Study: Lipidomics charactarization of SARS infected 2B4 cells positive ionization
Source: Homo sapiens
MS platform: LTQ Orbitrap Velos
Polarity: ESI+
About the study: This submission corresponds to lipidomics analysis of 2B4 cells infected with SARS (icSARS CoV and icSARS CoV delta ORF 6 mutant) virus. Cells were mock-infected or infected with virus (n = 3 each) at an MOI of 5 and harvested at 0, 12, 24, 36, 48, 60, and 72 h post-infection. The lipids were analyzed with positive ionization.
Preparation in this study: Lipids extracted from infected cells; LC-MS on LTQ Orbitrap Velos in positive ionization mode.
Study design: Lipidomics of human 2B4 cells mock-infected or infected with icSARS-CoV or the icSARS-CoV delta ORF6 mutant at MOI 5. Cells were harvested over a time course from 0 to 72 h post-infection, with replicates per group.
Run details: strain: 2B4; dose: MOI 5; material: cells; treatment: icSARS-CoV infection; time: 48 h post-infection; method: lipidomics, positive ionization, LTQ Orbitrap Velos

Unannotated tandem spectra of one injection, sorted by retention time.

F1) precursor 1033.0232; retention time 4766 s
```
287.1553 | 10
406.2154 | 23
430.2438 | 16
450.0666 | 9
481.6573 | 23
649.6848 | 8
745.8387 | 22
749.2800 | 9
759.9558 | 30
776.6100 | 10
802.7750 | 20
820.0228 | 16
862.5569 | 30
892.7201 | 11
896.6069 | 9
902.0342 | 33
941.7011 | 20
947.6227 | 78
948.6029 | 28
972.7673 | 11
986.5880 | 8
997.0811 | 34
998.6985 | 21
1014.8198 | 100
1015.8127 | 83
```

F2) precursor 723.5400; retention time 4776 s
```
249.2067 | 8
298.7553 | 4
333.3682 | 2
336.3800 | 3
359.3300 | 5
365.4314 | 14
417.4318 | 3
470.3118 | 3
507.5867 | 3
560.7557 | 3
577.5764 | 6
596.3812 | 9
597.4780 | 9
599.6553 | 100
608.5246 | 3
622.8952 | 6
625.5566 | 10
628.6197 | 3
644.7743 | 4
663.6337 | 8
664.4766 | 16
676.7905 | 4
688.4453 | 4
695.4926 | 4
704.6850 | 3
705.6227 | 18
706.5079 | 12
714.6167 | 7
```

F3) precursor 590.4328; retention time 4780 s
```
237.2239 | 3
238.2636 | 3
257.2742 | 3
263.1791 | 4
265.2076 | 4
270.1808 | 4
276.2491 | 3
291.2835 | 6
309.1840 | 4
323.2630 | 5
351.3661 | 3
353.4216 | 3
429.1941 | 6
454.1559 | 4
463.4926 | 3
477.3424 | 3
478.2572 | 5
529.7651 | 8
530.5129 | 9
531.5226 | 4
547.0146 | 6
547.9050 | 3
549.1785 | 3
555.3490 | 19
571.7263 | 9
572.7209 | 33
573.4982 | 100
581.4750 | 13
```

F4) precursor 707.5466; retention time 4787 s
```
169.1740 | 5
184.1723 | 100
185.1149 | 39
239.2995 | 6
287.2828 | 6
299.2015 | 5
333.8425 | 9
344.9794 | 14
352.2117 | 5
380.7100 | 9
391.1467 | 5
399.3298 | 11
423.3091 | 5
436.1021 | 10
480.2438 | 8
519.4411 | 6
571.3957 | 5
572.1695 | 6
581.4694 | 8
592.4810 | 14
605.7656 | 6
606.4379 | 16
609.6885 | 9
620.4092 | 8
647.6349 | 23
689.5540 | 69
690.2282 | 5
693.3987 | 5
```

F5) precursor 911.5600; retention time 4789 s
```
282.9795 | 28
283.9830 | 2
287.0497 | 2
341.4081 | 2
509.3036 | 1
626.5269 | 2
627.5112 | 1
628.6738 | 2
629.6480 | 19
649.6638 | 5
650.5294 | 6
651.5738 | 100
652.4771 | 4
669.6271 | 6
827.0783 | 1
893.1745 | 2
893.9081 | 4
```

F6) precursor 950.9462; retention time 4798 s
```
302.9986 | 30
309.2463 | 23
416.4890 | 19
551.6023 | 34
565.8544 | 23
603.7245 | 26
605.6331 | 83
620.5821 | 28
631.5813 | 35
651.6948 | 34
670.5695 | 19
677.5961 | 56
678.9346 | 30
679.8060 | 30
691.6124 | 100
705.6575 | 28
757.5084 | 22
800.4854 | 43
819.7027 | 21
831.7352 | 26
832.5809 | 19
862.5248 | 20
865.6785 | 96
866.7084 | 23
877.4233 | 20
892.1281 | 30
933.0804 | 46
933.8635 | 81
```

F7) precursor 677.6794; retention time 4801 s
```
155.1320 | 24
169.1622 | 21
184.0988 | 16
197.2219 | 27
241.0838 | 16
253.2798 | 29
309.2951 | 39
310.1984 | 23
337.0577 | 16
341.3049 | 16
351.3627 | 32
365.3757 | 45
369.3423 | 28
393.4444 | 71
481.5172 | 27
536.2763 | 19
546.4584 | 19
562.4103 | 16
617.4099 | 100
621.5967 | 37
623.6462 | 14
629.8943 | 21
631.4543 | 15
649.7706 | 15
659.5867 | 100
660.5664 | 91
661.7632 | 23
665.9020 | 24
```

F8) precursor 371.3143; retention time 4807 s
```
111.0724 | 5
129.0160 | 27
133.1711 | 2
147.0699 | 32
177.1494 | 4
221.1817 | 1
240.2693 | 2
241.2056 | 35
241.8058 | 2
259.1576 | 100
260.0287 | 2
265.3060 | 2
268.3365 | 3
283.1990 | 1
289.1882 | 2
301.0517 | 1
309.3287 | 1
341.2366 | 1
353.3917 | 9
355.1288 | 16
```

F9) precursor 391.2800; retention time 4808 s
```
89.0892 | 6
113.0431 | 76
123.1157 | 4
129.0271 | 3
133.1044 | 9
148.9758 | 99
165.1532 | 5
167.0685 | 18
177.1588 | 9
195.1927 | 33
251.1394 | 6
260.2121 | 4
261.1385 | 81
263.2501 | 7
275.1101 | 9
277.9138 | 2
279.1681 | 100
285.2710 | 14
309.2314 | 16
313.3315 | 2
329.1122 | 3
331.2718 | 9
333.2845 | 3
335.2190 | 5
339.1198 | 2
347.2044 | 4
373.3542 | 28
374.4297 | 6
```

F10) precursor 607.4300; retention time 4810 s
```
135.0591 | 6
151.1114 | 3
153.1632 | 2
163.1921 | 4
166.0792 | 5
173.0444 | 2
248.2811 | 8
249.1694 | 3
251.3020 | 3
265.2454 | 33
266.2003 | 32
267.2931 | 22
268.2223 | 11
279.3434 | 4
301.0992 | 3
321.3580 | 5
322.3030 | 12
340.3628 | 3
495.3791 | 11
531.5844 | 3
532.5755 | 4
533.6344 | 3
547.4905 | 3
551.3687 | 100
589.6747 | 16
590.5616 | 5
591.4847 | 3
598.6870 | 14
```

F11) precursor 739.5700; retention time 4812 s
```
155.0403 | 24
211.0429 | 22
247.2297 | 30
263.2816 | 6
265.2245 | 78
266.2246 | 6
285.3159 | 24
321.3978 | 16
323.0709 | 7
378.3329 | 10
401.3365 | 48
419.3541 | 26
439.3895 | 6
457.3653 | 27
475.3963 | 31
496.7475 | 8
508.5910 | 5
530.6167 | 6
577.5056 | 8
603.6812 | 100
604.6498 | 14
606.6622 | 6
614.2050 | 5
680.6493 | 7
683.6949 | 6
703.2109 | 8
721.5437 | 22
722.4637 | 6
```

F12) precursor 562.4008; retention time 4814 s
```
124.1272 | 7
203.0626 | 7
218.1838 | 11
219.2444 | 10
237.1568 | 9
245.2252 | 11
255.3035 | 8
280.2592 | 9
299.1863 | 6
324.2833 | 7
327.9204 | 8
341.0679 | 8
349.3854 | 6
419.2265 | 13
457.2854 | 10
458.2509 | 8
475.4531 | 12
478.5645 | 7
482.4736 | 12
485.4139 | 6
502.2525 | 9
534.6357 | 7
542.8998 | 8
543.8041 | 21
544.5903 | 100
545.3645 | 42
546.5516 | 9
553.2752 | 10
```
